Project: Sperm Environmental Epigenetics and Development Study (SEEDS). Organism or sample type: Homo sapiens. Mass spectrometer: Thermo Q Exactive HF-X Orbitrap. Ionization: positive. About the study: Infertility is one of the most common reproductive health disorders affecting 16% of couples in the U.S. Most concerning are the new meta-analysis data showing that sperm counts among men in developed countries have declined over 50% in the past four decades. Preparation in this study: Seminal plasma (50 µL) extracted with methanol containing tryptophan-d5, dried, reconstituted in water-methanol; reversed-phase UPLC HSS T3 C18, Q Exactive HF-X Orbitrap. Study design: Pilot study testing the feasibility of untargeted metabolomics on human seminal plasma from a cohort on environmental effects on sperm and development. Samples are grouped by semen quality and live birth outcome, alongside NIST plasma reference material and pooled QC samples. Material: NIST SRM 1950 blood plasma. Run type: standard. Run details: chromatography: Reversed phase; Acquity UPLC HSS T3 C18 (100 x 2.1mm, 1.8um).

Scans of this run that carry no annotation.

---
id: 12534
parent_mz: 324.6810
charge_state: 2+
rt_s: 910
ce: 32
mz_values: [266.640,293.179,311.190,202.873,296.952,220.885,148.532,308.974,157.537,290.963,267.143,314.965,278.942,218.869,309.940,184.073,104.107,80.948]
intensity_values: [100,49,47,35,35,28,28,26,25,25,23,20,18,17,13,12,11,9]

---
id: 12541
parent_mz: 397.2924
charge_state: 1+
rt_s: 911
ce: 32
mz_values: [397.296,159.118,81.070,147.117,145.101,241.198,109.101,105.070,80.949,161.133,91.054,131.085,341.374,321.231]
intensity_values: [100,3,2,2,1,1,1,1,1,1,1,1,1,1]

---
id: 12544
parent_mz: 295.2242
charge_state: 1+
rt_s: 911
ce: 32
mz_values: [295.227,208.884,266.827,236.880,250.896,277.218,226.895,248.909,190.877,281.913,254.889,195.877,267.824,268.905,281.147,72.937,81.070,123.118]
intensity_values: [100,7,7,6,6,5,3,3,3,3,3,3,3,2,2,2,2,2]

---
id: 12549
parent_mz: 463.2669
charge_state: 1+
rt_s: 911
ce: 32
mz_values: [463.267,80.947,302.816,55.991,113.023]
intensity_values: [100,1,1,1,1]

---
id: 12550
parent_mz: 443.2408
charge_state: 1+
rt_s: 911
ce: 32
mz_values: [371.183,132.077,301.141,259.058,275.111,189.015,90.055,331.115,80.948,171.007,187.046,73.064,371.099]
intensity_values: [100,37,28,25,17,10,9,8,4,4,3,3,2]

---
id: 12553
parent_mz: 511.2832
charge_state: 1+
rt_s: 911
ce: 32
mz_values: [142.939,80.948,80.754,63.671]
intensity_values: [100,16,1,1]

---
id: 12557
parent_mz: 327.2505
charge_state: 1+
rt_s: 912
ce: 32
mz_values: [327.251,98.984,174.992,80.948,313.208,109.026,251.005,295.685,280.911,213.757,141.024,222.883,153.006]
intensity_values: [100,22,6,2,2,1,1,1,1,1,1,1,1]

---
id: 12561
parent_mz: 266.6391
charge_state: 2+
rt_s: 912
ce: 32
mz_values: [148.532,266.639,157.538,184.074,129.525,257.633,104.107,112.991,120.519,240.101,164.546,86.096,149.033,95.086,138.530,311.189,293.180,83.086]
intensity_values: [100,66,65,25,24,23,21,18,14,9,9,8,8,7,6,6,6,5]

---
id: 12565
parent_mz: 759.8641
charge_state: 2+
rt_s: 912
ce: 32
mz_values: [598.891,599.893,439.916,757.866,596.895,405.875,453.929,920.840,435.922,597.903,600.892,584.898,291.807,440.919,397.906,307.801,437.919,538.870]
intensity_values: [100,29,24,19,17,11,10,10,10,9,8,7,6,6,5,5,5,5]

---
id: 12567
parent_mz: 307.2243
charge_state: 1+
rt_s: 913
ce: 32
mz_values: [220.877,202.870,278.844,222.879,80.946,218.865,95.085,206.887,221.876,204.872,260.899,81.069,219.866,135.115,147.991,180.897,182.776]
intensity_values: [100,86,72,70,66,65,54,42,42,38,31,30,28,28,23,22,22]

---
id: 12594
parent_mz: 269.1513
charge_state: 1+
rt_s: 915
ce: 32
mz_values: [269.149,210.936,95.085,80.948,108.959,200.896,83.085,57.070,175.043,173.049,228.945,240.910,84.960,69.070,233.070,121.101,97.101,199.889]
intensity_values: [100,9,8,8,7,7,7,6,6,6,5,5,5,4,4,4,4,4]

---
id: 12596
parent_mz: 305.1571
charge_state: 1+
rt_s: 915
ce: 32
mz_values: [305.160,220.884,218.868,202.874,201.866,219.875,290.962,67.935,203.880,242.905,234.899,51.941,216.887,276.854,230.870,221.886,84.938,217.859]
intensity_values: [100,58,50,37,17,16,15,11,10,9,9,7,7,7,5,5,4,4]

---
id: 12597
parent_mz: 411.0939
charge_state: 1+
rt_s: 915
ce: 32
mz_values: [411.092,80.948,73.987,143.833,105.032]
intensity_values: [100,6,3,3,3]

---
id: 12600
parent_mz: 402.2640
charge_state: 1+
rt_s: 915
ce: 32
mz_values: [312.297,402.261,356.258,283.265,311.294,159.104,158.095,313.304,304.259,80.948,236.104]
intensity_values: [100,88,36,27,17,17,14,14,14,11,9]

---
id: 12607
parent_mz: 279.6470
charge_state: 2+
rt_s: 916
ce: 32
mz_values: [319.195,279.647,240.100,148.532,184.073,157.538,86.096,337.204,270.641,104.107,120.519,129.525,320.198,125.000,112.991,181.026,242.629,241.105]
intensity_values: [100,92,73,61,35,33,22,21,20,19,19,17,16,16,13,12,8,8]

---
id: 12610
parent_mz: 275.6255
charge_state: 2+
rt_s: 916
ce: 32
mz_values: [240.099,184.073,104.107,314.030,256.017,86.096,266.121,205.548,95.086,81.070,220.883,125.000,212.554,196.543,202.874,157.016,131.001,203.880]
intensity_values: [100,92,72,33,32,29,26,24,23,22,22,19,18,18,17,17,16,15]

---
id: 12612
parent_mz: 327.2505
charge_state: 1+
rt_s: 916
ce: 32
mz_values: [327.251,98.984,174.992,104.106,184.076,95.085,89.060,240.097,135.120,298.956,251.000,104.080,57.071]
intensity_values: [100,15,4,1,1,1,1,1,1,1,1,1,1]

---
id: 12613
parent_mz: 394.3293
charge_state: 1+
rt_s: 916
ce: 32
mz_values: [394.330,132.077,184.075,72.036]
intensity_values: [100,5,1,1]

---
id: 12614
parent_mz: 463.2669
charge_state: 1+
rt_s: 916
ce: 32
mz_values: [463.268,240.096,182.827,258.794,380.842,100.987]
intensity_values: [100,1,1,1,1,1]

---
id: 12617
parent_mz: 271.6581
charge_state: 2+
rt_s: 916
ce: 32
mz_values: [149.549,240.100,140.544,321.228,271.658,303.217,104.107,156.556,280.079,150.050,86.097,181.026,184.074,125.000,322.230,81.070,95.086,67.054]
intensity_values: [100,66,40,36,33,31,28,20,17,14,14,11,10,10,10,10,9,8]

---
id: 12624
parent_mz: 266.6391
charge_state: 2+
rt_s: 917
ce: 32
mz_values: [148.532,157.537,266.640,184.073,129.525,104.107,95.086,112.991,257.636,106.964,240.099,164.547,81.070,83.085,120.519,69.070,293.178,97.101]
intensity_values: [100,73,70,50,38,31,25,21,20,19,19,18,16,15,14,12,12,11]

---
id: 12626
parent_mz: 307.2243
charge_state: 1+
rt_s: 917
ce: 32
mz_values: [307.220,220.883,222.880,202.870,218.865,221.880,95.085,204.870,265.174,51.940,206.885,203.874,67.934,81.069,292.963,149.023,191.053,84.937]
intensity_values: [100,9,6,6,6,4,4,4,3,3,3,3,3,2,2,2,2,2]

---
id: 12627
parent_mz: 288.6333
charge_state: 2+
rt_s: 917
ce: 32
mz_values: [184.073,240.100,106.086,104.107,86.097,88.076,125.000,279.129,57.070,181.025,256.095,336.169,270.281,70.065,167.037,256.022,337.163,71.085]
intensity_values: [100,73,60,32,28,24,22,15,13,12,12,11,10,9,9,9,9,9]

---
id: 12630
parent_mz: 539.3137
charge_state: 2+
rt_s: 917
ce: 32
mz_values: [104.107,539.316,240.099,86.096,337.275,319.193,509.776,184.074,682.280,125.000,473.195,203.048,181.026,371.181,455.192,81.070,502.306,162.947]
intensity_values: [100,99,39,27,21,11,9,9,9,7,6,6,6,6,5,5,5,5]

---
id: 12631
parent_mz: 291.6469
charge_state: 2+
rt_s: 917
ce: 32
mz_values: [291.647,343.195,240.099,148.532,184.074,157.538,104.107,282.642,86.096,129.525,254.629,125.000,344.198,181.026,112.991,120.519,479.188,283.143]
intensity_values: [100,82,62,46,41,31,30,25,24,19,17,16,16,11,10,8,8,6]

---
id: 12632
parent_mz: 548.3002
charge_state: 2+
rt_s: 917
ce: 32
mz_values: [184.073,104.107,185.077,186.078,86.096,520.346,240.102,502.331,576.258,125.000,107.049,149.060,187.080,503.338,337.275,335.167,575.260,574.258]
intensity_values: [100,44,22,21,19,11,10,8,7,7,6,6,5,5,4,4,4,3]

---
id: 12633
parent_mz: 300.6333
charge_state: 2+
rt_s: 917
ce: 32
mz_values: [184.073,104.107,291.130,240.099,86.097,125.000,140.984,294.109,157.016,291.630,258.110,181.024,165.022,131.000,169.016,183.032,177.021,292.128]
intensity_values: [100,36,35,28,27,13,11,11,10,9,7,7,6,6,6,5,5,5]

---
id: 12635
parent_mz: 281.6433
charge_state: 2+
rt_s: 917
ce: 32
mz_values: [250.177,240.101,323.188,281.643,299.061,184.073,150.530,86.097,104.107,159.535,300.062,125.000,69.070,263.238,131.521,341.199,95.086,272.641]
intensity_values: [100,64,55,53,40,38,36,24,23,22,18,18,15,15,15,15,13,13]

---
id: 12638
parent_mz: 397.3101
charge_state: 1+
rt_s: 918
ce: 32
mz_values: [383.213,95.085,365.203,133.102,91.054,109.100,119.086,137.082,116.072]
intensity_values: [100,94,83,67,65,62,49,49,48]

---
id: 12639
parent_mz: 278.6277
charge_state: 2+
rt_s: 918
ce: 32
mz_values: [149.024,240.101,319.197,184.074,95.086,81.070,109.101,86.096,67.054,287.634,148.533,235.011,157.538,337.205,278.627,265.023,217.001,123.117]
intensity_values: [100,32,30,28,28,28,21,20,17,15,14,14,14,13,13,13,12,12]

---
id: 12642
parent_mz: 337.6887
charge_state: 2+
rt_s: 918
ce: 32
mz_values: [81.070,95.086,67.054,69.070,109.101,83.086,55.055,97.101,93.070,57.034,123.117,121.101,133.102,107.085,79.054,147.117,119.086,263.237]
intensity_values: [100,90,67,59,47,41,31,29,26,26,24,23,20,20,18,17,16,14]

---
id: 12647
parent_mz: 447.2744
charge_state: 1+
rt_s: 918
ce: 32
mz_values: [447.280,131.087,93.070,97.028,127.039,105.070,119.087,283.205,121.101,91.055,104.107,145.102,159.118,81.069,430.866,173.134,133.101,429.262]
intensity_values: [100,13,12,11,10,10,9,9,9,9,9,9,8,8,8,7,7,7]

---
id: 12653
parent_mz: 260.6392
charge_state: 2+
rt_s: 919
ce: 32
mz_values: [148.532,157.538,260.639,184.073,129.525,251.633,213.960,104.107,164.545,168.925,203.940,185.928,112.991,120.519,299.193,231.970,219.877,149.034]
intensity_values: [100,73,46,32,25,23,21,20,16,14,14,14,14,12,11,11,8,8]

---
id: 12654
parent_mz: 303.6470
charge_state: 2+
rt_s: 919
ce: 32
mz_values: [303.647,367.195,240.100,184.074,148.532,104.107,157.538,86.097,294.637,129.525,125.000,368.197,181.026,503.188,112.991,120.520,95.085,266.629]
intensity_values: [100,89,72,60,37,35,34,29,21,20,20,14,14,10,10,9,8,8]

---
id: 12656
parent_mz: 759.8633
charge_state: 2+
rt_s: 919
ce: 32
mz_values: [598.891,599.892,439.916,757.866,405.875,453.931,600.891,435.920,920.844,596.898,291.805,584.897,440.918,303.802,538.872,612.892,307.801,556.883]
intensity_values: [100,35,27,18,12,11,11,10,10,8,7,6,5,5,5,5,5,5]

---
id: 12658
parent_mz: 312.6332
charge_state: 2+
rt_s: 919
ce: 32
mz_values: [184.074,299.062,91.054,104.107,86.097,149.024,252.956,256.004,240.096,239.118,296.953,125.000,271.146,281.052,196.930,214.939,140.985,60.081]
intensity_values: [100,59,59,55,34,28,23,21,20,15,15,13,12,11,10,10,10,9]

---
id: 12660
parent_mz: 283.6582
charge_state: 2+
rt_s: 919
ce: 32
mz_values: [240.099,95.086,149.550,283.656,104.107,327.211,184.074,267.144,109.101,71.086,81.070,57.070,83.086,280.081,97.102,156.020,69.070,86.096]
intensity_values: [100,95,93,84,69,68,62,60,55,54,54,48,45,44,42,41,41,37]

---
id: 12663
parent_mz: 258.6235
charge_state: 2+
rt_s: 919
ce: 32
mz_values: [245.050,215.040,104.107,212.946,473.199,455.186,218.869,319.194,230.956,185.029,84.959,227.049,200.012,197.028,145.966,243.934,80.948,154.941]
intensity_values: [100,75,42,38,37,22,18,18,17,16,16,15,15,14,14,13,9,9]

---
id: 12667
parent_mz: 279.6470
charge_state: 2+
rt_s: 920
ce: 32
mz_values: [149.023,279.647,319.194,240.100,148.532,184.073,81.070,157.538,95.086,337.201,129.524,270.642,67.054,215.960,104.107,216.999,86.097,109.102]
intensity_values: [100,72,65,51,37,30,30,29,26,19,18,17,17,17,16,15,15,14]

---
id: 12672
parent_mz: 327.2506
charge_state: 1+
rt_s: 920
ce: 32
mz_values: [327.251,98.984,174.993,80.948]
intensity_values: [100,6,1,1]

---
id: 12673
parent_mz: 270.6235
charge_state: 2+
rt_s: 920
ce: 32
mz_values: [479.187,343.195,480.192,210.929,136.931,497.198,154.942,344.197,210.970,213.956,224.952,192.958,255.968,423.156,242.961,183.912,228.941,257.034]
intensity_values: [100,58,20,16,15,14,13,11,9,8,8,7,7,5,5,5,5,4]

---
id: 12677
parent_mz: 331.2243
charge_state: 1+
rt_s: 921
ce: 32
mz_values: [331.224,98.985]
intensity_values: [100,3]

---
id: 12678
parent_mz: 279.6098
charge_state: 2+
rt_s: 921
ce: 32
mz_values: [149.023,319.194,240.100,81.070,148.533,95.086,184.074,157.537,337.205,67.054,86.097,129.524,109.102,235.011,270.644,104.108,217.001,265.024]
intensity_values: [100,67,62,32,31,28,27,25,22,21,16,16,16,15,15,14,13,13]

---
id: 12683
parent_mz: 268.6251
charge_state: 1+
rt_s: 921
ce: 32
mz_values: [80.948,95.085,69.070,81.070,71.086,108.960,67.055,200.896,109.102,222.896,216.893,227.200,237.077,97.101,209.190,163.033,83.086,254.893]
intensity_values: [100,95,81,71,62,56,52,52,50,48,48,48,48,47,44,43,42,41]

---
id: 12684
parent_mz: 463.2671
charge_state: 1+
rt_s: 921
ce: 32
mz_values: [463.272,80.948,333.097,52.477]
intensity_values: [100,5,3,2]

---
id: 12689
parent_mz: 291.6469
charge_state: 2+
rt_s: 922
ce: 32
mz_values: [291.647,148.532,343.194,157.538,184.073,104.107,240.099,282.641,129.524,86.096,479.189,112.991,120.519,254.628,344.199,125.000,218.867,283.143]
intensity_values: [100,50,40,36,34,26,25,22,20,12,10,10,9,8,7,7,6,6]

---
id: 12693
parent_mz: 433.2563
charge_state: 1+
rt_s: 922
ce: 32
mz_values: [433.256,80.948,307.114,223.026]
intensity_values: [100,1,1,1]

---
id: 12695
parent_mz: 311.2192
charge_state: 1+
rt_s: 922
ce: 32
mz_values: [311.218,225.044,95.086,57.070,121.101,71.085,109.101,135.116,218.870,67.054,81.070,97.101,241.037,82.945,159.123,84.960,80.947,130.040]
intensity_values: [100,4,3,2,2,2,2,2,2,2,2,2,2,1,1,1,1,1]

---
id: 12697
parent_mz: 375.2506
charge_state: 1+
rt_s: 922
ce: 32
mz_values: [375.251,361.233,343.209,84.960,80.948,190.874,83.048]
intensity_values: [100,3,3,2,1,1,1]

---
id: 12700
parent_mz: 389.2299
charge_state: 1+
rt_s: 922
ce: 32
mz_values: [357.170,375.181,301.146,80.948,353.247,146.973,287.173,365.675,176.093,185.014]
intensity_values: [100,85,50,47,39,34,33,27,24,23]

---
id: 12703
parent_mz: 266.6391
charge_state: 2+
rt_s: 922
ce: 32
mz_values: [285.172,220.957,106.964,148.533,95.086,157.538,222.886,109.102,238.968,104.948,81.070,80.948,206.927,97.101,266.641,57.070,118.964,184.073]
intensity_values: [100,92,82,64,62,52,52,51,48,47,47,42,41,34,31,31,29,29]

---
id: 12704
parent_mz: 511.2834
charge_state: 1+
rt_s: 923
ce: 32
mz_values: [142.939,511.288,142.912,184.078,80.948,149.084,210.055,100.941,192.113,76.943,249.876]
intensity_values: [100,7,2,2,2,2,1,1,1,1,1]

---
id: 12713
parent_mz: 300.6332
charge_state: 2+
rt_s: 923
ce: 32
mz_values: [184.073,104.107,141.091,211.132,240.100,86.096,291.130,254.846,175.045,300.634,125.001,200.897,140.984,157.016,193.056,216.892,294.112,256.008]
intensity_values: [100,57,48,40,36,25,22,17,17,14,12,12,10,10,9,9,8,8]

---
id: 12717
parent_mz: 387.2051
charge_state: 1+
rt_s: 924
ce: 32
mz_values: [285.172,373.191,267.164,341.203,355.178,167.045,285.106,303.181,355.070,80.948,229.072,187.030,111.118,112.841]
intensity_values: [100,37,36,27,24,21,18,18,16,15,11,10,8,8]

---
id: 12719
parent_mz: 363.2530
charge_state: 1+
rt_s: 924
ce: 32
mz_values: [363.257,345.243,81.034,361.234,334.935,327.232,150.873,91.054,80.948,81.070,109.101,205.145,216.107]
intensity_values: [100,15,8,6,6,5,5,5,5,4,4,4,4]

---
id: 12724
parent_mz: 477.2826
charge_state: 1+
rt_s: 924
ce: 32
mz_values: [477.284,107.049,149.060,419.279,53.028,53.033,108.053,150.064,80.947,82.946,162.133,67.900]
intensity_values: [100,5,3,3,2,2,2,2,1,1,1,1]

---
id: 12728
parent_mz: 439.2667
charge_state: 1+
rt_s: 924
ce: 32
mz_values: [439.266,397.908,81.070,421.256,80.947]
intensity_values: [100,1,1,1,1]

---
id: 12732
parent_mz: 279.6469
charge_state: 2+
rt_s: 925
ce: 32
mz_values: [279.647,148.532,157.538,184.074,319.194,104.107,270.642,129.525,240.099,112.991,120.519,242.628,86.096,337.204,56.965,111.514,241.105,320.197]
intensity_values: [100,84,53,34,29,27,24,22,21,17,16,11,11,6,6,6,5,5]

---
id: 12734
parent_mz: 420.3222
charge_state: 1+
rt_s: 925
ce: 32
mz_values: [132.077,420.323,90.055,114.066,107.049]
intensity_values: [100,46,22,4,1]

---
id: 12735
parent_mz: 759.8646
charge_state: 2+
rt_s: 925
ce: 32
mz_values: [598.891,599.891,439.916,757.867,596.898,405.873,920.843,435.922,453.931,597.904,584.903,291.806,600.892,921.831,612.894,440.917,538.872,437.918]
intensity_values: [100,30,24,18,15,11,11,10,10,7,7,6,6,5,5,5,5,5]

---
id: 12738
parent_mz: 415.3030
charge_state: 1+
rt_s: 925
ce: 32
mz_values: [415.303,104.107,123.023,81.950]
intensity_values: [100,2,1,1]

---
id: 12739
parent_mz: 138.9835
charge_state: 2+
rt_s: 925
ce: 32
mz_values: [72.930,53.440]
intensity_values: [100,100]

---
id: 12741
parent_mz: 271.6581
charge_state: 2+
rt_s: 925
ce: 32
mz_values: [149.549,140.544,104.107,271.658,280.080,156.557,150.050,240.099,81.070,95.085,321.228,67.054,303.218,121.536,184.073,86.096,69.070,243.644]
intensity_values: [100,38,29,22,20,18,16,15,7,7,7,7,7,6,6,5,5,4]

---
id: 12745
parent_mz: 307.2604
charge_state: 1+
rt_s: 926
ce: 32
mz_values: [220.873,184.075,218.869,202.872,104.107,222.884,214.246,125.959,95.085]
intensity_values: [100,91,78,64,60,59,43,40,39]

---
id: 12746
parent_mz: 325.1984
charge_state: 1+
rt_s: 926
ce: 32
mz_values: [296.953,202.875,220.884,308.976,218.870,290.964,314.966,278.943,184.073,201.866,203.877,104.107,242.905,100.952,67.055,84.939,174.049,164.012]
intensity_values: [100,87,78,55,45,44,42,26,26,19,18,16,16,15,15,15,14,13]

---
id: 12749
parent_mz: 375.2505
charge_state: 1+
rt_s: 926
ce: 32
mz_values: [375.250,129.670,65.440]
intensity_values: [100,1,1]

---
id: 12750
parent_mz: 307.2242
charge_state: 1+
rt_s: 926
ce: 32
mz_values: [184.074,104.107,202.875,222.882,86.096,204.873,67.935,220.882,242.096,149.812,109.101,124.999]
intensity_values: [100,98,77,64,62,61,60,59,55,54,51,48]

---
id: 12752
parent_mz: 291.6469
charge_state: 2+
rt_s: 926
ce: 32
mz_values: [291.647,148.532,184.073,104.107,157.538,343.194,282.641,240.099,254.629,86.097,129.525,112.991,120.519,479.184,125.000,344.197,180.958,283.144]
intensity_values: [100,52,40,38,36,35,27,23,17,15,15,13,11,11,7,7,6,6]

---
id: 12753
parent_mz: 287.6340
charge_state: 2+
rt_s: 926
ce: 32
mz_values: [184.074,278.628,240.099,335.167,287.633,86.096,104.107,237.991,312.030,334.162,256.004,279.129,81.070,278.129,67.054,250.616,156.520,252.956]
intensity_values: [100,93,92,72,60,39,34,32,30,28,28,26,26,24,24,21,20,20]

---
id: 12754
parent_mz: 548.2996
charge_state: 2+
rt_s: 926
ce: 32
mz_values: [104.107,184.074,520.345,86.096,502.330,576.260,105.111,503.334,521.350,185.077,335.166,125.000,575.263,574.260,577.263,282.005,186.078,517.183]
intensity_values: [100,81,32,22,21,16,9,9,8,7,7,7,6,6,5,5,5,5]

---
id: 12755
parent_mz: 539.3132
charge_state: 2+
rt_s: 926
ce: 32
mz_values: [104.107,539.313,86.096,502.335,509.777,319.194,455.185,184.074,974.515,473.199,510.276,240.099,105.111,162.947,279.646,337.278,148.532,558.286]
intensity_values: [100,39,11,10,8,8,5,4,4,4,4,3,3,3,3,3,2,2]

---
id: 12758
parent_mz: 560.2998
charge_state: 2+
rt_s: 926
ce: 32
mz_values: [104.107,184.073,86.096,520.342,544.342,502.330,526.330,125.000,576.260,105.111,600.262,521.354,545.349,527.333,185.076,599.264,541.189,503.339]
intensity_values: [100,77,21,20,14,9,7,7,6,6,6,5,5,4,4,4,4,3]

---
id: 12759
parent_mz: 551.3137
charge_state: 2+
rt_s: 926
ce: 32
mz_values: [104.107,551.317,86.097,184.073,502.332,521.777,343.194,526.340,479.186,105.111,240.099,998.517,319.195,125.000,522.275,162.948,291.647,520.337]
intensity_values: [100,42,14,12,7,6,6,4,4,4,4,4,4,3,3,2,2,2]

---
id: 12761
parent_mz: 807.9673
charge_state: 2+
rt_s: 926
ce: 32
mz_values: [184.073,520.341,521.344,502.329,576.258,1095.595,574.258,677.358,125.000,679.359,335.166,678.365,185.076,575.262,1094.609,503.330,282.014,1096.588]
intensity_values: [100,69,17,17,11,10,9,8,7,7,6,6,5,5,4,4,4,3]
